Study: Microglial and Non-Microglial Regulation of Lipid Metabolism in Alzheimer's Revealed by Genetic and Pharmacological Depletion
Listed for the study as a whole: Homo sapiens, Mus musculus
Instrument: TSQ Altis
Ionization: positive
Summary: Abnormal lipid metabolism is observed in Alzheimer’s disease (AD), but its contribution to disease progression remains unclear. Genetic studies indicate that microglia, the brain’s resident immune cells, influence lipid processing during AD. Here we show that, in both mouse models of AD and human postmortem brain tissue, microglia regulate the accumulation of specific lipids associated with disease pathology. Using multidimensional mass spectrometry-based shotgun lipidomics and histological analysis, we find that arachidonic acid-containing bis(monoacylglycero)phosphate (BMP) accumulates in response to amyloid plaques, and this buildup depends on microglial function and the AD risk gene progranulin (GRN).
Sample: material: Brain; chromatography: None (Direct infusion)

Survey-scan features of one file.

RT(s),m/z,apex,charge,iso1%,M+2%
383,981.2,2.7e5,-,-,-
383,721.0,2.7e5,-,-,-
384,988.7,2.5e5,-,-,-
384,677.2,3.7e5,-,-,-
384,961.4,3.6e5,-,-,-
384,713.7,3.6e5,-,-,-
384,993.9,3.5e5,-,-,-
384,914.4,3.4e5,-,-,-
384,732.9,3.4e5,-,-,-
384,954.9,2.9e5,-,-,-
384,923.0,2.8e5,-,-,-
385,967.0,3.8e5,-,-,-
385,844.2,3.6e5,-,-,-
385,705.4,3.6e5,-,-,-
385,717.9,3.0e5,-,-,-
386,940.5,3.8e5,-,-,-
386,959.1,3.8e5,-,-,-
386,964.4,3.7e5,-,-,-
386,953.5,3.5e5,-,-,-
386,872.9,2.8e5,-,-,-
387,726.4,3.8e5,-,-,-
387,888.0,3.6e5,-,-,-
387,703.6,3.4e5,-,-,-
388,773.1,3.7e5,-,-,-
388,932.6,3.6e5,-,-,-
388,944.0,3.4e5,-,-,-
388,606.0,3.1e5,-,-,-
388,964.8,3.7e5,-,-,-
388,885.2,3.7e5,-,-,-
388,656.0,3.5e5,-,-,-
388,963.7,2.9e5,-,-,-
389,671.3,3.8e5,-,-,-
389,861.9,3.7e5,-,-,-
389,687.2,3.5e5,-,-,-
389,695.2,3.4e5,-,-,-
389,732.5,3.3e5,-,-,-
389,668.7,3.3e5,-,-,-
390,697.9,3.6e5,-,-,-
390,924.8,3.5e5,-,-,-
390,986.4,3.5e5,-,-,-
